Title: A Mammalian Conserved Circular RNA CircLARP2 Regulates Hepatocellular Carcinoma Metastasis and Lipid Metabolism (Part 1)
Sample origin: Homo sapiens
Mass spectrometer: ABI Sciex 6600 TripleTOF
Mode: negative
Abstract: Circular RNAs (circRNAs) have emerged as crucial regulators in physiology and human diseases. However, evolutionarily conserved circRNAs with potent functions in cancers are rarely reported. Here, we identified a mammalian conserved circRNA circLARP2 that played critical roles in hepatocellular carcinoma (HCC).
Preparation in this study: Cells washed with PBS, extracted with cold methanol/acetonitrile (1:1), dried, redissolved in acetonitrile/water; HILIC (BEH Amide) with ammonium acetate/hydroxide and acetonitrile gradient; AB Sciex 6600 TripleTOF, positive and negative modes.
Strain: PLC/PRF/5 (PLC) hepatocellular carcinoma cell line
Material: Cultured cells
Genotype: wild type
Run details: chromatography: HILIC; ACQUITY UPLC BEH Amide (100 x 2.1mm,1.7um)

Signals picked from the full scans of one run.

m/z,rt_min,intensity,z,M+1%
971.8325,17.96,1.3e5,1,88
915.8060,17.96,1.1e5,1,65
889.7901,17.98,5.6e5,1,62
879.7618,17.98,1.3e5,1,79
863.7745,17.99,4.5e5,1,60
853.7458,17.99,1.1e5,1,62
975.8195,18.07,1.6e5,1,78
985.8485,18.08,3.8e5,1,64
949.8040,18.08,1.2e5,1,83
1011.8642,18.08,1.1e5,1,64
959.8328,18.10,5.2e5,1,64
933.8174,18.10,2.8e5,1,71
962.9113,18.12,9.7e4,1,51
917.8219,18.20,1.3e5,1,65
891.8062,18.21,2.4e5,1,54
881.7776,18.21,1.0e5,1,64
1013.8801,18.27,3.3e5,1,69
1003.8512,18.27,1.5e5,1,84
987.8641,18.29,2.1e5,1,77
977.8356,18.29,1.2e5,1,70
351.2533,18.34,1.7e5,-,-
283.2653,18.40,2.3e5,1,20
377.2745,18.42,2.1e5,1,25
1041.9113,18.45,1.9e5,1,73
1015.8959,18.49,2.0e5,1,83
1005.8671,18.49,1.1e5,1,91
333.9396,18.56,1.6e5,-,-
446.9077,18.56,1.0e5,-,-
1262.0159,18.64,2.6e5,1,102
1043.9272,18.67,1.6e5,1,70
1017.9114,18.69,1.1e5,1,59
510.8837,18.79,1.2e5,-,-
361.1650,18.79,1.2e5,-,-
401.9272,18.79,1.1e5,-,-
364.8794,18.79,1.0e5,-,-
323.9108,18.79,9.9e4,-,-
300.9035,18.79,9.8e4,-,-
323.2218,18.93,1.9e5,1,19
1358.2201,18.99,1.1e5,1,104
265.1491,19.06,2.4e5,-,-
379.2702,19.06,1.4e5,-,-
243.9539,19.26,1.0e5,-,-
297.1543,19.43,1.7e5,-,-
339.2015,19.61,3.7e5,-,-
312.1735,19.65,1.0e5,-,-
311.1701,19.88,5.0e5,-,-
326.1892,19.94,1.1e5,-,-
325.1858,20.10,5.0e5,-,-
236.1061,20.26,1.3e5,-,-
228.9035,20.37,1.7e5,-,-
226.9632,20.41,1.1e5,-,-
230.9006,20.68,1.1e5,-,-
286.8628,20.75,1.2e5,-,-
207.8371,20.82,2.2e5,-,-
379.1579,20.88,9.9e4,1,23
323.9108,20.91,2.0e5,-,-
255.9229,20.91,1.1e5,-,-
296.8916,20.95,3.1e5,-,-
217.8660,20.95,1.7e5,-,-
239.9500,20.95,1.3e5,-,-
288.8599,20.95,1.1e5,-,-
225.8979,20.97,3.6e5,-,-
205.8401,20.97,2.2e5,-,-
227.8950,20.99,1.3e5,-,-
313.8819,21.00,1.0e5,-,-
299.9204,21.02,3.9e5,-,-
357.8795,21.02,1.5e5,-,-
215.8690,21.06,2.6e5,-,-
298.8886,21.06,2.3e5,-,-
425.8672,21.06,1.1e5,-,-
391.8986,21.11,1.8e5,-,-
364.8794,21.13,2.3e5,-,-
366.8763,21.13,1.4e5,-,-
238.9325,21.15,7.6e5,-,-
367.9081,21.15,4.7e5,1,19
265.9518,21.15,2.3e5,-,-
240.9296,21.15,2.2e5,-,-
432.8671,21.15,2.2e5,-,-
434.8639,21.15,1.6e5,-,-
502.8519,21.15,1.4e5,-,-
638.8278,21.15,1.3e5,-,-
306.9204,21.17,1.3e6,1,5
333.9397,21.17,4.1e5,-,-
401.9272,21.17,3.7e5,-,-
435.8959,21.17,3.1e5,1,18
500.8553,21.17,2.5e5,-,-
568.8428,21.17,2.3e5,-,-
704.8188,21.17,2.1e5,-,-
527.8747,21.17,1.8e5,-,-
322.8946,21.17,1.7e5,-,-
390.8836,21.17,1.6e5,-,-
570.8400,21.17,1.5e5,-,-
503.8840,21.17,1.4e5,-,-
459.8869,21.17,1.3e5,-,-
663.8497,21.17,1.3e5,-,-
374.9082,21.18,1.0e6,1,7
442.8959,21.18,9.3e5,1,10
537.9048,21.18,3.1e5,-,-
636.8309,21.18,2.3e5,-,-
428.9634,21.18,1.8e5,-,-
772.8063,21.18,1.7e5,-,-
595.8627,21.18,1.7e5,-,-
292.9881,21.18,1.7e5,-,-
528.8549,21.18,1.2e5,-,-
706.8156,21.18,1.2e5,-,-
633.8250,21.18,1.0e5,-,-
412.8539,21.18,9.6e4,-,-
510.8836,21.20,9.6e5,1,9
578.8717,21.20,9.1e5,1,12
646.8598,21.20,7.7e5,1,10
594.8451,21.20,3.3e5,-,-
469.9160,21.20,3.2e5,-,-
730.8214,21.20,3.1e5,-,-
673.8782,21.20,2.4e5,-,-
458.8705,21.20,2.1e5,-,-
360.9758,21.20,2.0e5,-,-
496.9515,21.20,1.7e5,-,-
782.9181,21.20,1.6e5,-,-
632.9267,21.20,1.4e5,-,-
908.7820,21.20,1.2e5,-,-
746.7982,21.20,1.1e5,-,-
553.8763,21.20,1.1e5,-,-
774.8041,21.20,1.1e5,-,-
236.9306,21.20,1.0e5,-,-
400.9109,21.22,8.2e5,1,8
332.9235,21.22,7.7e5,-,-
714.8476,21.22,7.2e5,1,12
439.8903,21.22,5.2e5,-,-
264.9356,21.22,4.2e5,-,-
662.8329,21.22,3.5e5,-,-
521.9156,21.22,3.3e5,-,-
385.9406,21.22,3.1e5,-,-
526.8572,21.22,2.7e5,-,-
798.8105,21.22,2.5e5,-,-
288.9543,21.22,2.3e5,-,-
356.9423,21.22,2.3e5,-,-
424.9296,21.22,2.2e5,-,-
492.9177,21.22,1.9e5,-,-
564.9391,21.22,1.8e5,-,-
560.9052,21.22,1.8e5,-,-
646.9424,21.22,1.6e5,-,-
664.8310,21.22,1.5e5,-,-
398.9891,21.22,1.4e5,-,-
578.9548,21.22,1.4e5,-,-
510.9667,21.22,1.3e5,-,-
484.8721,21.22,1.2e5,-,-
263.0137,21.22,1.2e5,-,-
867.8091,21.22,1.1e5,-,-
466.9769,21.22,1.1e5,-,-
800.8089,21.22,1.1e5,-,-
334.8991,21.22,1.1e5,-,-
772.8898,21.22,1.0e5,-,-
536.8864,21.24,9.6e5,-,-
782.8354,21.24,5.0e5,-,-
711.8412,21.24,2.6e5,-,-
779.8289,21.24,2.3e5,-,-
714.9298,21.24,2.0e5,-,-
402.8866,21.24,2.0e5,-,-
784.8341,21.24,1.9e5,-,-
331.0015,21.24,1.5e5,-,-
689.8517,21.24,1.5e5,-,-
840.7944,21.24,1.3e5,-,-
596.8430,21.24,1.3e5,-,-
700.9150,21.24,1.2e5,-,-
961.8010,21.24,1.2e5,-,-
950.7656,21.24,1.1e5,-,-
621.8635,21.24,1.1e5,-,-
936.7869,21.24,9.7e4,-,-
996.8284,21.25,3.2e5,-,-
918.8119,21.25,2.9e5,-,-
986.7993,21.25,2.0e5,-,-
1064.8158,21.25,1.8e5,-,-
1080.7908,21.25,1.5e5,1,39
850.9055,21.25,1.4e5,-,-
620.8574,21.25,1.3e5,-,-
960.7923,21.25,1.2e5,-,-
679.8524,21.25,1.1e5,1,59
1132.8023,21.25,1.0e5,-,-
747.8408,21.25,1.0e5,-,-
868.7956,21.25,9.8e4,-,-
918.8942,21.25,9.6e4,-,-
604.8743,21.27,1.0e6,-,-
740.8500,21.27,8.0e5,-,-
860.8520,21.27,7.9e5,1,19
808.8381,21.27,6.7e5,1,25
928.8398,21.27,5.8e5,1,16
850.8234,21.27,3.9e5,1,33
317.9526,21.27,3.8e5,-,-
944.8135,21.27,3.7e5,1,35
507.8779,21.27,3.6e5,-,-
371.9026,21.27,3.6e5,-,-
575.8654,21.27,3.4e5,-,-
643.8531,21.27,3.3e5,-,-
249.9648,21.27,2.3e5,-,-
902.8392,21.27,2.2e5,-,-
847.8167,21.27,2.0e5,-,-
830.8403,21.27,1.9e5,-,-
1054.7875,21.27,1.6e5,-,-
522.9170,21.27,1.5e5,-,-
387.1161,21.27,1.4e5,-,-
318.9536,21.27,1.4e5,-,-
543.8762,21.27,1.3e5,-,-
769.8015,21.27,1.0e5,-,-
538.8863,21.27,1.0e5,-,-
758.8734,21.27,9.8e4,-,-
1070.7614,21.27,9.6e4,-,-
792.8637,21.29,1.3e6,1,15
468.8989,21.29,9.3e5,-,-
672.8622,21.29,8.7e5,-,-
876.8263,21.29,5.1e5,1,29
718.8591,21.29,4.9e5,1,25
786.8461,21.29,3.8e5,1,31
698.8757,21.29,3.6e5,-,-
854.8346,21.29,2.9e5,1,39
834.8519,21.29,2.7e5,-,-
605.8916,21.29,2.7e5,-,-
562.9012,21.29,2.5e5,-,-
626.8781,21.29,2.4e5,-,-
922.8224,21.29,2.2e5,1,34
694.8665,21.29,2.2e5,-,-
866.7979,21.29,2.1e5,-,-
741.8641,21.29,2.1e5,-,-
558.8900,21.29,2.0e5,-,-
1012.8015,21.29,2.0e5,-,-
762.8532,21.29,2.0e5,1,38
934.7864,21.29,1.8e5,-,-
892.8055,21.29,1.8e5,1,65
732.8200,21.29,1.4e5,-,-
611.8641,21.29,1.4e5,1,60
1002.7742,21.29,1.2e5,1,58
912.7946,21.29,1.2e5,-,-
690.8838,21.29,1.1e5,-,-
882.7792,21.29,1.1e5,-,-
674.8637,21.29,1.1e5,-,-
976.7687,21.29,1.1e5,-,-
846.8120,21.29,1.0e5,-,-
606.8741,21.29,1.0e5,-,-
753.8278,21.29,1.0e5,-,-
515.8990,21.29,1.0e5,-,-
983.7930,21.29,9.9e4,1,76
650.8709,21.31,5.4e5,1,22
756.8303,21.31,2.2e5,1,56
824.8174,21.31,2.1e5,1,71
990.8100,21.31,1.9e5,-,-
938.7974,21.31,1.8e5,-,-
870.8106,21.31,1.7e5,1,66
475.8886,21.31,1.6e5,1,29
634.8927,21.31,1.5e5,-,-
898.8265,21.31,1.4e5,-,-
659.8284,21.31,1.2e5,-,-
778.8247,21.31,1.2e5,-,-
799.8227,21.31,1.2e5,-,-
407.9009,21.31,1.1e5,-,-
863.7897,21.31,1.0e5,-,-
909.7913,21.31,1.0e5,-,-
770.8691,21.31,9.9e4,-,-
964.8083,21.31,9.9e4,-,-
566.9049,21.32,1.6e5,-,-
915.8044,21.32,1.4e5,-,-
552.8602,21.32,1.3e5,-,-
1028.7789,21.32,1.2e5,1,70
970.8265,21.32,1.2e5,-,-
702.8801,21.32,1.1e5,-,-
848.8183,21.32,1.1e5,-,-
1006.7868,21.32,1.1e5,-,-
1044.7569,21.32,1.0e5,-,-
838.8557,21.32,9.8e4,-,-
582.8831,21.34,6.6e5,1,16
630.8886,21.34,4.3e5,-,-
766.8638,21.34,3.3e5,1,17
494.9137,21.34,2.1e5,-,-
498.9172,21.34,1.8e5,-,-
802.8223,21.34,1.7e5,1,56
303.9149,21.34,1.5e5,-,-
426.9252,21.34,1.3e5,-,-
617.8537,21.34,1.2e5,-,-
454.9297,21.34,1.2e5,-,-
642.8490,21.34,1.1e5,-,-
752.8212,21.34,1.1e5,-,-
343.9965,21.36,2.7e5,-,-
776.8192,21.36,1.9e5,-,-
844.8072,21.36,1.7e5,-,-
490.9022,21.36,1.4e5,-,-
886.7912,21.36,1.3e5,-,-
980.7817,21.36,1.1e5,-,-
386.9416,21.36,1.1e5,-,-
574.8626,21.36,1.0e5,-,-
688.8447,21.38,2.0e5,-,-
818.8041,21.38,1.1e5,-,-
754.8283,21.38,9.8e4,-,-
734.8326,21.40,2.1e5,1,35
760.8460,21.40,1.9e5,-,-
666.8449,21.40,1.6e5,-,-
896.8226,21.40,1.5e5,-,-
828.8345,21.40,1.5e5,-,-
710.8357,21.40,1.0e5,-,-
841.8005,21.40,1.0e5,-,-
514.8954,21.41,7.9e5,-,-
572.8558,21.41,2.1e5,-,-
598.8566,21.41,2.0e5,-,-
530.8688,21.41,1.8e5,-,-
780.8305,21.41,1.3e5,-,-
684.8355,21.41,1.0e5,-,-
556.8839,21.43,3.2e5,-,-
640.8439,21.45,2.1e5,-,-
430.9294,21.45,2.0e5,-,-
708.8314,21.45,1.8e5,-,-
339.9133,21.45,1.6e5,-,-
682.8314,21.45,1.2e5,-,-
624.8712,21.47,2.9e5,-,-
692.8585,21.47,2.5e5,-,-
504.8681,21.47,1.8e5,-,-
916.8075,21.47,1.1e5,-,-
705.8255,21.47,1.1e5,-,-
750.8189,21.47,1.1e5,-,-
362.9426,21.50,3.1e5,-,-
336.9433,21.50,1.5e5,-,-
860.7869,21.52,1.1e5,-,-
724.8155,21.54,1.2e5,-,-
526.8704,21.56,1.0e5,-,-
488.8966,21.57,2.7e5,-,-
390.8933,21.57,2.1e5,-,-
404.9310,21.57,1.2e5,-,-
594.8578,21.57,9.6e4,-,-
458.8822,21.61,1.4e5,-,-
614.8437,21.61,1.1e5,-,-
322.9058,21.63,3.6e5,-,-
268.9554,21.63,1.1e5,-,-
656.8284,21.65,1.3e5,1,30
588.8413,21.66,1.4e5,-,-
232.9358,21.66,1.0e5,-,-
254.9180,21.70,5.9e5,-,-
452.8640,21.72,2.0e5,-,-
244.8890,21.72,1.1e5,-,-
260.8745,21.81,1.1e5,-,-
520.8524,21.83,1.8e5,-,-
248.9009,21.84,5.2e5,-,-
316.8887,21.84,3.6e5,-,-
384.8759,21.84,2.7e5,-,-
401.0796,21.86,1.3e5,1,37
226.9186,22.02,2.2e5,-,-
310.8719,22.02,1.9e5,-,-
514.8353,22.04,1.4e5,-,-
446.8465,22.09,1.5e5,-,-
378.8589,22.09,1.4e5,-,-
582.8237,22.13,1.1e5,1,23
